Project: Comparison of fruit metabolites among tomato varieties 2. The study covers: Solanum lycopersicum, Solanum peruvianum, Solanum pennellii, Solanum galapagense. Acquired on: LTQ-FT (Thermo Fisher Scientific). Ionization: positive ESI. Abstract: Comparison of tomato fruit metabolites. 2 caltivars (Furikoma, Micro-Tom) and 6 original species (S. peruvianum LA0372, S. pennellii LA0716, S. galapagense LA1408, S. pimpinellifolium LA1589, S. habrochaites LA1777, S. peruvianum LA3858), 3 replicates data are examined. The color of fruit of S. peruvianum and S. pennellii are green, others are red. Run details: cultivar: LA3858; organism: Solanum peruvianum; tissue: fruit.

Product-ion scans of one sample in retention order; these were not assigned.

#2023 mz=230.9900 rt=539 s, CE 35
115.1291	7
119.0465	11
120.1558	9
124.9196	6
128.9821	5
133.1412	18
141.0959	18
142.1547	13
143.0372	38
152.0883	11
159.0795	24
187.1369	27
189.8251	4
199.9534	18
212.9502	100

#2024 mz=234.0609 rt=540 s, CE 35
129.9974	10
145.0290	8
147.1768	5
149.1723	6
165.0585	5
172.0505	8
188.2208	31
192.0846	5
193.1251	19
197.9546	28
205.7965	30
215.0638	8
216.1472	100
217.2486	42

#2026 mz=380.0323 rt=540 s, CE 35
311.9734	100

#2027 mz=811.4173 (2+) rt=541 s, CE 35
666.4420	13
679.8294	7
680.4855	45
722.9654	12
728.0191	4
736.9298	100
788.3437	8
789.0245	9
793.6137	8
1066.3451	6
1164.5386	6
1165.5369	14
1166.4819	6
1222.5183	6

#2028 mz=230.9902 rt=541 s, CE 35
142.1758	17
143.1811	5
144.0025	11
168.9451	15
187.0340	16
198.8414	7
199.8362	12
212.9877	100
213.8027	5
222.1232	11

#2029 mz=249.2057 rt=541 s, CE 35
114.9435	31
117.0405	13
173.0466	100
175.1456	7
231.0262	8

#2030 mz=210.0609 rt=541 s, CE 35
174.9425	5
192.9798	100

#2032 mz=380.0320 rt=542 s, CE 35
311.9583	100

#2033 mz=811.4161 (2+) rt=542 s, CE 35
666.2202	14
680.2734	48
681.0043	16
722.8392	14
736.7836	100
737.4763	33
788.5296	20
793.2518	7
794.1154	7
802.1110	5
1065.3113	5
1066.4252	8
1164.6387	11
1165.5916	19
1166.5920	5
1222.5593	8

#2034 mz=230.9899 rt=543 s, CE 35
115.1306	4
125.1024	4
129.9212	5
144.0968	18
157.0622	4
187.1244	18
188.0105	15
199.1265	5
213.2126	100
215.1590	7
216.7543	6
222.1989	28

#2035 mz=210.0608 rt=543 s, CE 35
175.0247	6
192.9692	100

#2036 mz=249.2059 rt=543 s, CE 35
101.0682	5
114.9861	32
117.0723	13
173.0272	100
175.0340	9
231.0270	8

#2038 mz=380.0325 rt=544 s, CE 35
311.3467	8
311.9725	100

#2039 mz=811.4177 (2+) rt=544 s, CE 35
666.1977	12
680.2432	40
680.9942	13
722.8318	11
728.0874	7
736.9518	100
788.4566	20
793.6610	7
1066.4108	6
1164.4866	7
1165.5247	13
1222.4924	7

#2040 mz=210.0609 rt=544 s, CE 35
175.0542	5
192.9597	100

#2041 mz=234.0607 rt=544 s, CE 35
114.1361	7
119.0246	8
128.0997	5
129.9021	7
132.9989	9
145.0804	13
146.0843	4
147.0919	7
151.1044	4
176.1993	6
178.2195	5
188.0678	14
189.9589	20
198.1561	14
206.1052	13
215.1863	9
216.1328	100
217.0828	14
219.2137	6

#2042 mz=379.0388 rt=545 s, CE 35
309.9744	30
310.9656	100

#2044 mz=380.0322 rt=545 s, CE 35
311.9195	100

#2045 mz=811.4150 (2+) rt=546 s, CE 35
665.8951	7
666.5836	14
680.2562	58
681.0757	17
722.8160	17
723.5587	6
728.5494	6
736.8113	100
737.5529	44
788.3058	19
788.9796	9
793.6962	12
802.1634	6
995.4897	5
1065.3810	5
1066.4443	8
1164.6274	10
1165.5679	21
1166.5354	10
1222.5530	8
1223.6353	5

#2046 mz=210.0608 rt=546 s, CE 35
175.1286	5
192.9226	100

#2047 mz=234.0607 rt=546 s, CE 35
122.0672	6
137.0409	8
148.1113	11
149.0963	5
151.0485	15
152.1080	14
188.1185	25
189.8997	39
192.0887	5
193.0242	11
197.9499	35
206.1297	46
214.7878	10
216.1592	100

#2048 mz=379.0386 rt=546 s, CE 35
309.9841	31
310.9371	100

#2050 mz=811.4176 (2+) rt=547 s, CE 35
666.3427	10
667.0502	4
680.3531	61
681.4593	5
722.9090	18
727.9869	5
736.7663	100
737.5151	36
788.4719	22
793.6512	15
794.4771	4
995.5114	4
1065.4901	5
1066.4734	6
1164.4166	9
1165.4863	25
1166.5059	10
1222.5300	11

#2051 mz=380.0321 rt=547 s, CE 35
311.9268	100

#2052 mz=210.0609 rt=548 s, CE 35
175.0179	6
192.9476	100

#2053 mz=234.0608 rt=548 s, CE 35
108.0939	4
128.1530	10
147.1069	6
148.0592	7
149.0843	15
163.1489	8
172.2217	4
177.2097	7
187.9969	9
189.1853	6
190.0595	21
193.0216	34
198.1453	20
206.0086	15
211.1571	6
216.0958	100
217.0473	10

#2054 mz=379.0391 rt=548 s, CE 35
310.0306	35
311.0135	100

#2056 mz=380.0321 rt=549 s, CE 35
311.9301	100

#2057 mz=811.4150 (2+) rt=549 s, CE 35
666.5685	12
679.8373	11
680.5121	52
723.0195	12
728.0834	7
736.7651	100
737.4660	34
788.5136	25
793.3419	5
793.9639	8
995.3520	6
1065.4868	5
1066.4697	8
1164.5244	9
1165.5662	18
1166.5137	5
1221.7321	4
1222.5751	8

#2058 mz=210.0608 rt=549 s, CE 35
175.0709	6
192.9072	100

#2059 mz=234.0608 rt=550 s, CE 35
88.0963	6
108.9864	8
128.1396	12
136.1218	15
145.1351	5
147.1213	15
171.9821	5
176.1473	12
178.1726	11
188.0260	14
189.9819	13
191.2411	10
193.1795	35
198.0029	28
204.9955	5
205.9924	54
216.0774	100
216.9791	11

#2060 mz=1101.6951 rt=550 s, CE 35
339.2845	9
391.2447	8
485.3096	16
486.2489	16
487.1761	7
514.3253	4
607.2173	6
608.3494	8
647.3065	16
648.3584	30
665.2382	65
666.2524	100
746.2075	6
860.2661	6
892.4883	19
893.5825	8
971.3295	5
989.4086	7
1044.4384	34
1084.5198	53

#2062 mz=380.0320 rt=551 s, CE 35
311.9416	100

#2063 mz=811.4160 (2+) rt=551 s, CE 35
666.2308	12
680.2032	46
680.9349	18
722.8176	10
736.3399	14
737.1276	100
788.3254	12
789.0934	8
793.6271	8
1065.4603	4
1066.4015	7
1164.5317	6
1165.5195	16
1166.4835	6
1222.5868	7

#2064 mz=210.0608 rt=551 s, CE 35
175.0708	5
192.8945	100

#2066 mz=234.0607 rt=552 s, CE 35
129.0634	5
147.9432	5
159.0871	7
163.2135	8
169.0194	15
171.9906	16
176.2266	7
202.1788	9
216.0018	100

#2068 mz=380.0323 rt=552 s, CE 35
311.9572	100

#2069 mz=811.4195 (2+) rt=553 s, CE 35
666.2521	12
680.2586	54
681.0040	20
722.7476	14
723.5938	4
728.1949	8
736.7907	100
737.4716	36
788.5132	24
789.4815	5
793.3412	5
793.9471	6
1065.4194	5
1066.4421	9
1164.4119	8
1165.5107	21
1166.4712	7
1222.5062	9

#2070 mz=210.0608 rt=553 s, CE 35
174.9439	5
192.9639	100

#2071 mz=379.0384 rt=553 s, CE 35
310.0414	41
310.9420	100

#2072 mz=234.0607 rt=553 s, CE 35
137.1459	4
148.1294	8
151.1209	7
156.1441	6
159.1388	5
170.1872	11
188.1277	22
190.1216	15
191.9939	9
193.1211	35
198.1222	33
206.0507	24
216.1622	100
217.0942	13
218.2766	9

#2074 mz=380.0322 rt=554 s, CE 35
311.4615	10
312.0966	100

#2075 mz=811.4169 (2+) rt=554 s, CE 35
666.2867	15
680.2619	49
681.1010	17
722.8195	11
723.4816	4
728.2247	6
736.7866	100
737.5014	44
788.4793	26
793.7702	16
1065.5421	5
1066.5261	6
1164.5649	8
1165.5043	17
1166.5182	6
1222.6051	8

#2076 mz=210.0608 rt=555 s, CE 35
175.0672	6
192.9584	100

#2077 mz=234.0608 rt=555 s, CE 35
144.0748	4
171.1241	7
172.0519	24
176.8933	9
188.1449	24
189.8159	17
191.1030	6
192.9299	25
206.2129	21
211.0239	11
216.0247	100
217.1203	6
219.1381	7
224.9049	12

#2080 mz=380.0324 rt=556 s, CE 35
311.9058	100

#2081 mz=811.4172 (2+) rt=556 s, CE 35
666.2071	15
667.0245	4
680.2937	50
681.0760	14
722.8117	11
728.0433	8
736.8418	100
737.5219	25
788.5291	22
793.6171	10
794.4380	5
802.0177	5
1065.4744	4
1066.5609	10
1164.4965	7
1165.5382	18
1166.4414	5
1222.4785	7

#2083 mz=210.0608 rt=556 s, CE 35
175.0501	6
192.9390	100

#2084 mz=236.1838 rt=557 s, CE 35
86.0955	100
87.0772	66
166.1029	30

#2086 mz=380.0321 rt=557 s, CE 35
311.9565	100

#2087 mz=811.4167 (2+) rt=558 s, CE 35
666.2183	13
666.8943	5
680.2209	41
680.9476	21
722.8015	16
723.5521	5
728.0450	5
736.7772	100
737.4610	33
788.3723	19
789.0792	6
793.5972	13
995.3614	4
1065.4375	5
1066.4646	7
1164.6472	12
1165.5596	20
1166.6096	5
1221.5800	4
1222.5564	8
1223.5206	4

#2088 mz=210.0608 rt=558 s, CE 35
175.0678	6
192.9097	100

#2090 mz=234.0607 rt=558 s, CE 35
134.0576	6
152.1644	5
163.0865	6
168.0674	7
172.0059	11
180.2157	14
182.1446	7
188.1186	19
190.1606	23
192.0305	5
193.0616	15
205.1328	5
206.0502	8
210.0250	4
215.1676	5
216.1134	100
217.2402	20
219.1072	4
225.1533	9

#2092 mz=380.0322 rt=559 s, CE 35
311.9096	100

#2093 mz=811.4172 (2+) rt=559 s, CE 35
665.9312	4
666.5577	9
680.2499	58
680.9876	17
722.9781	21
736.8213	100
737.5457	29
788.5402	19
793.6116	6
802.0925	5
994.3690	4
1066.4956	8
1164.5083	10
1165.5298	19
1166.6056	5
1222.5300	8

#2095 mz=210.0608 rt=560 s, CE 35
175.0616	6
192.9089	100

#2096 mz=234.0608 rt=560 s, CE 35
119.0926	4
172.0606	7
174.0687	4
187.8615	6
189.0011	9
190.1077	60
192.8877	12
197.9902	38
205.9384	38
211.0468	4
215.9299	100
217.1705	9
225.2137	4

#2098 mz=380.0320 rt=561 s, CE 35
311.9131	100

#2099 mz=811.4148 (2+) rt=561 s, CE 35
666.2973	16
680.3278	54
722.9584	15
728.5543	6
736.8140	100
737.5600	28
788.4980	27
793.5863	9
802.1677	5
995.4219	5
1065.4417	4
1066.5461	12
1164.4934	8
1165.5142	18
1166.5282	6
1222.5269	6

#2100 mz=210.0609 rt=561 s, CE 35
175.0560	6
192.9243	100

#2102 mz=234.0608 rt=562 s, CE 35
88.0954	4
123.1358	5
146.0890	4
164.1888	4
166.1467	8
172.0874	14
190.0271	34
192.9157	28
198.0612	31
202.2331	8
205.1082	10
206.0959	19
211.0980	7
216.0264	100
217.1975	13
225.0021	10

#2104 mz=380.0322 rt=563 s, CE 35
311.9575	100

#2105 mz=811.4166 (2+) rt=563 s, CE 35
666.2216	10
680.2277	42
680.9034	12
722.6966	9
727.9523	4
736.9417	100
737.9197	5
788.3495	14
789.0095	7
793.7729	8
1065.4441	4
1066.4906	6
1164.4512	7
1165.4822	16
1166.5095	4
1222.4865	6
